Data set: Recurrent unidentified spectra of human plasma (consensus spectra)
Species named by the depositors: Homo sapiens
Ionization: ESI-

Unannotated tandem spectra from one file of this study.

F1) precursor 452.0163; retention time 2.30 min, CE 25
+ (below 4%): m/z 180.9724, 218.0138, 230.9855, 248.9600
++ (4-15%): m/z 129.9714, 155.9506, 263.0072
+++ (15-50%): m/z 112.9848, 199.9404
++++ (above 50% of base peak): m/z 262.0040

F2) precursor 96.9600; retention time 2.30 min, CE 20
+ (below 4%): m/z 78.9589, 79.9571
++++ (above 50% of base peak): m/z 96.9598

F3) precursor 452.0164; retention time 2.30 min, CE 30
+ (below 4%): m/z 104.9273, 173.9860, 180.9724, 184.9775, 189.9565, 189.9827, 230.9858, 234.0091
++ (4-15%): m/z 218.0141, 246.0217, 263.0072
+++ (15-50%): m/z 112.9848, 129.9715, 155.9508, 199.9406
++++ (above 50% of base peak): m/z 262.0041

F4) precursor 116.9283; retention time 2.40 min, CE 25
+ (below 4%): m/z 71.0501, 73.0293
+++ (15-50%): m/z 99.9256
++++ (above 50% of base peak): m/z 116.9283

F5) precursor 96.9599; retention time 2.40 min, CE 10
+ (below 4%): m/z 78.9588
++++ (above 50% of base peak): m/z 96.9599

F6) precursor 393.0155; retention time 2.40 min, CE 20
+ (below 4%): m/z 164.0716, 183.9464, 230.9992, 233.0150, 246.9933, 349.0732, 393.0141
++ (4-15%): m/z 215.9361, 228.9441, 261.0092, 275.0249, 278.0437, 304.0234, 304.9989, 307.0100, 347.0095, 350.0283
+++ (15-50%): m/z 228.0421, 249.0098
++++ (above 50% of base peak): m/z 277.0405, 303.0197, 306.0068, 349.0252

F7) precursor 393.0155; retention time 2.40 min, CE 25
+ (below 4%): m/z 141.9359, 155.9515, 156.9593, 183.9465, 218.9988, 230.9993, 247.0045, 304.0236, 304.9986
++ (4-15%): m/z 164.0716, 228.9441, 261.0093, 275.0250, 278.0436, 307.0100, 349.0253
+++ (15-50%): m/z 228.0422, 249.0098, 303.0198
++++ (above 50% of base peak): m/z 277.0405, 306.0069

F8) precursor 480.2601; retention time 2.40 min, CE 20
+ (below 4%): m/z 445.2859
++ (4-15%): m/z 444.2825
++++ (above 50% of base peak): m/z 480.2592

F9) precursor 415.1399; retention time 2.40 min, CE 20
+ (below 4%): m/z 191.0199, 335.1824
++++ (above 50% of base peak): m/z 415.1390

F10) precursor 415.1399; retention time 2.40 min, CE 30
+ (below 4%): m/z 234.9838
++ (4-15%): m/z 96.9605, 336.1859
++++ (above 50% of base peak): m/z 335.1824, 415.1391

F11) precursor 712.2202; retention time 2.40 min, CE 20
+ (below 4%): m/z 382.0616
++ (4-15%): m/z 385.0805
++++ (above 50% of base peak): m/z 384.0775

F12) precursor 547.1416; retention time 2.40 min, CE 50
++ (4-15%): m/z 72.0093, 87.9255, 115.9442, 188.9882, 191.0040, 194.0036, 203.9879, 229.9910, 246.0100, 291.0075
+++ (15-50%): m/z 89.9412, 98.9415, 143.9390, 147.0453, 175.0091, 216.9833, 217.9913, 218.9990, 232.0067, 237.0095, 245.0020, 253.0044
++++ (above 50% of base peak): m/z 82.9466, 126.9363, 127.9442, 164.0718, 172.9934, 220.0068

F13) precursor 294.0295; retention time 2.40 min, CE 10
+ (below 4%): m/z 112.9852, 164.0712, 173.9716, 248.0100
++++ (above 50% of base peak): m/z 294.0291

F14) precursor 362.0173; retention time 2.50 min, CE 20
++ (4-15%): m/z 174.9559, 295.0327
++++ (above 50% of base peak): m/z 294.0293

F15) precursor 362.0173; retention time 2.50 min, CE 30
+ (below 4%): m/z 127.9665, 158.9388, 214.9884, 301.0275
++ (4-15%): m/z 146.9610, 295.0328
+++ (15-50%): m/z 164.0715, 174.9559
++++ (above 50% of base peak): m/z 173.9719, 294.0293

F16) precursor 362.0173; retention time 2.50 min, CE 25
+ (below 4%): m/z 146.9610
++ (4-15%): m/z 164.0715, 173.9719, 174.9558, 295.0327
++++ (above 50% of base peak): m/z 294.0293

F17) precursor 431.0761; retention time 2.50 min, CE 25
+ (below 4%): m/z 90.9335, 164.0715, 191.9964, 201.9920, 219.9910, 220.0060, 248.0105, 250.9813, 265.9961, 291.0071, 294.0145, 294.0298
++ (4-15%): m/z 204.0075, 251.0168, 292.0104, 339.0646, 341.0802, 384.0729, 386.0712, 402.0832
+++ (15-50%): m/z 222.0068, 385.0703
++++ (above 50% of base peak): m/z 250.0130

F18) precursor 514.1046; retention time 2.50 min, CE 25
+ (below 4%): m/z 306.0384, 350.0304
++ (4-15%): m/z 186.9649, 349.0251
+++ (15-50%): m/z 305.0353
++++ (above 50% of base peak): m/z 185.9618

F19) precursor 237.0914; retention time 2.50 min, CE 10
+ (below 4%): m/z 193.9587
++++ (above 50% of base peak): m/z 237.0911

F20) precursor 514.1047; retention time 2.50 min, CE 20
+ (below 4%): m/z 186.9647, 294.0292, 350.0933
++ (4-15%): m/z 306.0385, 350.0291
++++ (above 50% of base peak): m/z 185.9618, 305.0353, 349.0250

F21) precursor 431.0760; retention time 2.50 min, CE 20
+ (below 4%): m/z 90.9330, 164.0712, 250.9809, 264.9991, 294.0146, 294.0297, 295.0331, 340.0678, 388.0858, 403.0857, 431.0777
++ (4-15%): m/z 222.0066, 251.0166, 265.9960, 339.0645, 342.0836, 384.0728, 387.0857, 402.0831
+++ (15-50%): m/z 341.0801, 386.0722
++++ (above 50% of base peak): m/z 250.0128, 385.0700

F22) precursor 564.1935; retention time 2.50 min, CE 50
+ (below 4%): m/z 164.0717, 202.9890, 261.0461, 294.0437
++ (4-15%): m/z 170.9992, 220.0068, 263.0576, 354.1115
++++ (above 50% of base peak): m/z 262.0541, 353.1087

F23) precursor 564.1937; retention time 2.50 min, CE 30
++ (4-15%): m/z 354.1119
++++ (above 50% of base peak): m/z 353.1085

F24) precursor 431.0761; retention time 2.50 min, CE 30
+ (below 4%): m/z 102.9332, 176.0012, 194.0118, 250.9812, 291.0072, 293.0591, 294.0142, 294.0304, 295.0325, 310.0209, 341.0803
++ (4-15%): m/z 164.0713, 191.9962, 201.9918, 204.0074, 219.9907, 220.0058, 221.0096, 248.0105, 251.0166, 292.0103, 339.0646, 385.0706
+++ (15-50%): m/z 222.0067
++++ (above 50% of base peak): m/z 250.0130

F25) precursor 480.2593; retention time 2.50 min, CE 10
++++ (above 50% of base peak): m/z 480.2584

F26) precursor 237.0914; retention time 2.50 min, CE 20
+ (below 4%): m/z 164.8952, 191.9431, 193.9589
++++ (above 50% of base peak): m/z 237.0912

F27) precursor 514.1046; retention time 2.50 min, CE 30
+ (below 4%): m/z 175.9774, 350.0330
++ (4-15%): m/z 186.9648, 305.0351
++++ (above 50% of base peak): m/z 185.9617

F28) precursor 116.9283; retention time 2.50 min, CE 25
+ (below 4%): m/z 71.0498, 73.0291, 100.9255
++ (4-15%): m/z 59.0134
+++ (15-50%): m/z 99.9256
++++ (above 50% of base peak): m/z 116.9282

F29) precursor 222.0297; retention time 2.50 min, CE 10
+ (below 4%): m/z 82.9457, 126.9356, 129.0183, 147.9019, 148.9540, 154.8977, 154.9952, 159.0291, 160.0761, 165.0743, 177.0397, 177.9124, 201.9912, 204.0066, 218.9980
+++ (15-50%): m/z 164.0709
++++ (above 50% of base peak): m/z 222.0294

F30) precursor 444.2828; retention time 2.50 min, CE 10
+ (below 4%): m/z 444.3177
++++ (above 50% of base peak): m/z 444.2816
